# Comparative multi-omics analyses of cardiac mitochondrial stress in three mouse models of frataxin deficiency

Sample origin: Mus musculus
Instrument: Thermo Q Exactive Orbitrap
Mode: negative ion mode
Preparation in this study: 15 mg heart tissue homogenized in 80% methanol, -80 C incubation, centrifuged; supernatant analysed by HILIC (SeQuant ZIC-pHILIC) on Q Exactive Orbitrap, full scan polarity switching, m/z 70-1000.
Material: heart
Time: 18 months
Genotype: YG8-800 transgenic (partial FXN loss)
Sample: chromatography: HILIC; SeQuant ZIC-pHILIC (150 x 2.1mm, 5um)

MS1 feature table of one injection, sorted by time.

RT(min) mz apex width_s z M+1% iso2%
12.15 752.060 7.2e4 7 - - -
12.15 620.127 7.2e4 11 - - -
12.15 470.037 4.7e4 20 - - -
12.15 389.030 3.9e4 12 - - -
12.15 417.091 3.8e4 14 - - -
12.15 386.981 3.0e4 17 - - -
12.15 383.015 2.9e4 7 - - -
12.17 448.113 3.2e5 14 1 17 -
12.17 174.032 6.6e4 8 - - -
12.17 175.038 6.0e4 9 - - -
12.17 203.067 4.4e4 14 - - -
12.17 270.029 4.1e4 9 - - -
12.17 245.078 4.0e4 20 - - -
12.17 252.988 3.6e4 6 - - -
12.17 130.042 3.4e4 31 - - -
12.17 319.043 3.3e4 12 - - -
12.17 177.032 3.1e4 14 - - -
12.19 404.991 7.0e4 20 - - -
12.19 354.026 7.0e4 11 - - -
12.19 99.045 3.5e4 62 - - -
12.19 177.048 3.1e4 26 - - -
12.22 580.047 6.1e4 9 - - -
12.22 171.041 5.7e4 19 - - -
12.22 620.017 5.2e4 8 - - -
12.22 337.056 4.5e4 12 - - -
12.22 80.975 3.2e4 5 - - -
12.22 131.054 3.1e4 24 - - -
12.22 485.057 2.7e4 7 - - -
12.24 182.013 3.6e5 10 - - -
12.24 366.068 1.9e5 8 - - -
12.24 179.014 1.9e5 84 - - -
12.24 598.036 1.6e5 12 - - -
12.24 313.044 9.4e4 10 - - -
12.24 384.078 6.6e4 8 - - -
12.24 475.046 5.9e4 16 - - -
12.24 194.906 5.6e4 19 - - -
12.24 189.030 3.2e4 30 - - -
12.24 390.982 3.2e4 15 - - -
12.24 337.041 3.0e4 16 - - -
12.24 134.895 3.0e4 17 - - -
12.24 149.988 2.8e4 30 - - -
12.24 100.988 2.8e4 12 - - -
12.24 555.009 2.7e4 6 - - -
12.26 232.010 1.1e5 10 - - -
12.26 498.077 7.4e4 6 - - -
12.26 553.048 3.1e4 9 - - -
12.28 659.040 8.5e4 9 - - -
12.28 325.014 6.2e4 12 - - -
12.28 277.013 3.7e4 28 - - -
12.28 405.032 3.3e4 9 - - -
12.30 637.058 3.2e5 9 1 19 -
12.30 255.075 2.7e5 15 - - -
12.30 127.999 2.0e5 78 - - -
12.30 192.018 2.0e5 9 - - -
12.30 647.064 1.7e5 7 1 23 -
12.30 127.004 8.0e4 17 - - -
12.30 151.514 6.8e4 11 - - -
12.30 421.039 6.4e4 22 - - -
12.30 422.954 5.4e4 10 - - -
12.30 120.981 5.1e4 7 - - -
12.30 331.007 4.3e4 21 - - -
12.30 772.039 4.0e4 9 - - -
12.30 158.127 3.1e4 26 - - -
12.30 401.005 2.9e4 6 - - -
12.30 514.068 2.8e4 7 - - -
12.30 112.023 2.7e4 50 - - -
12.32 533.066 3.3e5 11 1 25 -
12.32 750.058 3.1e5 9 1 28 -
12.32 347.002 9.8e4 19 - - -
12.32 264.018 6.0e4 11 - - -
12.32 443.013 3.2e4 9 - - -
12.32 177.032 3.2e4 19 - - -
12.34 504.000 1.2e5 16 - - -
12.34 116.983 9.2e4 25 - - -
12.34 627.069 8.8e4 9 - - -
12.34 352.082 8.6e4 10 - - -
12.34 152.010 7.2e4 9 - - -
12.34 567.063 6.3e4 9 - - -
12.34 622.059 5.6e4 7 - - -
12.34 217.003 5.3e4 24 - - -
12.34 130.998 4.7e4 20 - - -
12.34 439.049 4.3e4 21 - - -
12.34 665.215 3.4e4 21 - - -
12.34 365.012 3.4e4 20 - - -
12.34 119.039 3.2e4 12 - - -
12.36 207.015 3.6e5 28 1 9 -
12.36 85.029 3.0e5 19 - - -
12.36 508.011 1.4e5 14 1 27 -
12.36 78.957 1.3e5 12 - - -
12.36 387.118 1.1e5 9 - - -
12.36 78.958 1.1e5 10 - - -
12.36 106.508 9.6e4 12 - - -
12.36 730.062 8.2e4 11 - - -
12.36 425.792 5.6e4 11 - - -
12.36 391.033 3.7e4 21 - - -
12.36 640.070 3.3e4 7 - - -
12.36 437.006 3.3e4 5 - - -
12.36 463.977 2.9e4 11 - - -
12.36 403.028 2.8e4 11 - - -
12.36 281.045 2.8e4 6 - - -
12.38 448.004 4.1e5 16 1 12 -
12.38 165.040 3.4e5 19 1 8 -
12.38 613.140 2.3e5 11 1 24 -
12.38 508.061 7.7e4 10 - - -
12.38 168.991 7.4e4 12 - - -
12.38 83.014 7.3e4 20 - - -
12.38 94.787 4.5e4 9 - - -
12.38 547.067 4.4e4 6 - - -
12.38 426.260 4.3e4 6 - - -
12.38 258.038 3.9e4 16 - - -
12.38 530.007 3.8e4 12 - - -
12.38 371.046 3.3e4 16 - - -
12.38 208.054 3.2e4 41 - - -
12.38 773.085 3.0e4 19 - - -
12.40 435.054 3.1e5 10 1 19 -
12.40 252.018 3.0e5 17 - - -
12.40 453.065 2.3e5 9 1 12 -
12.40 122.025 2.3e5 17 - - -
12.40 875.033 1.8e5 14 1 28 -
12.40 361.018 1.4e5 10 - - -
12.40 670.057 1.3e5 9 1 29 -
12.40 147.020 8.1e4 129 - - -
12.40 235.028 5.4e4 11 - - -
12.40 136.033 4.3e4 25 - - -
12.40 490.051 3.8e4 10 - - -
12.40 897.014 3.6e4 7 - - -
12.40 241.217 3.5e4 70 - - -
12.40 294.083 3.1e4 7 - - -
12.42 253.050 1.3e5 11 - - -
12.42 666.063 7.5e4 9 - - -
12.42 219.034 5.2e4 25 - - -
12.42 313.004 3.9e4 17 - - -
12.42 191.027 3.5e4 22 - - -
12.42 142.998 3.1e4 27 - - -
12.44 120.038 2.8e5 948 - - -
12.44 186.041 1.4e5 10 - - -
12.44 157.050 1.4e5 33 - - -
12.44 157.014 9.8e4 15 - - -
12.44 356.579 5.4e4 15 - - -
12.44 190.966 4.9e4 82 - - -
12.44 294.993 3.4e4 15 - - -
12.44 209.020 3.1e4 14 - - -
12.44 92.034 2.9e4 33 - - -
12.46 302.533 4.1e5 12 - - -
12.46 333.059 2.3e5 11 - - -
12.46 133.014 9.6e4 82 - - -
12.46 159.030 7.9e4 33 - - -
12.46 872.082 7.0e4 9 - - -
12.46 628.056 5.8e4 7 - - -
12.46 408.047 3.7e4 19 - - -
12.46 113.061 3.1e4 7 - - -
12.48 409.043 1.1e5 21 - - -
12.48 191.012 4.6e4 6 - - -
12.48 204.051 4.0e4 10 - - -
12.48 173.129 4.0e4 12 - - -
12.48 253.022 2.8e4 7 - - -
12.50 203.104 3.4e5 10 - - -
12.50 416.051 1.7e5 7 1 21 -
12.50 427.053 1.4e5 21 - - -
12.50 545.981 1.4e5 7 - - -
12.50 290.034 6.3e4 11 - - -
12.50 451.049 4.0e4 11 - - -
12.50 469.046 3.9e4 9 - - -
12.50 119.030 3.4e4 53 - - -
12.50 686.051 3.4e4 27 - - -
12.50 231.027 3.3e4 7 - - -
12.50 79.956 3.2e4 16 - - -
12.50 204.999 2.8e4 11 - - -
12.52 643.958 1.3e5 7 - - -
12.52 434.061 1.3e5 7 - - -
12.52 432.045 8.8e4 6 - - -
12.52 396.037 8.0e4 6 - - -
12.52 774.068 7.4e4 9 - - -
12.52 610.165 6.7e4 12 - - -
12.52 341.004 4.9e4 10 - - -
12.52 150.001 4.2e4 20 - - -
12.52 441.069 3.0e4 9 - - -
12.54 127.004 7.0e4 9 - - -
12.54 741.935 6.1e4 7 - - -
12.54 441.033 4.7e4 15 - - -
12.54 414.011 4.3e4 5 - - -
12.54 442.017 4.2e4 16 - - -
12.54 126.003 3.6e4 9 - - -
12.54 484.053 3.5e4 5 - - -
12.57 268.983 2.7e5 15 - - -
12.57 621.976 2.0e5 9 - - -
12.57 396.001 1.3e5 7 - - -
12.57 245.012 1.0e5 11 - - -
12.57 719.952 7.8e4 7 - - -
12.57 421.005 5.9e4 12 - - -
12.57 366.960 5.2e4 6 - - -
12.57 119.039 3.3e4 5 - - -
12.59 326.989 2.3e5 11 - - -
12.59 402.995 2.3e5 6 - - -
12.59 189.052 1.7e5 10 - - -
12.59 218.946 1.2e5 7 - - -
12.59 138.980 1.1e5 11 - - -
12.59 542.994 9.9e4 9 - - -
12.59 234.941 9.3e4 10 - - -
12.59 136.964 8.3e4 9 - - -
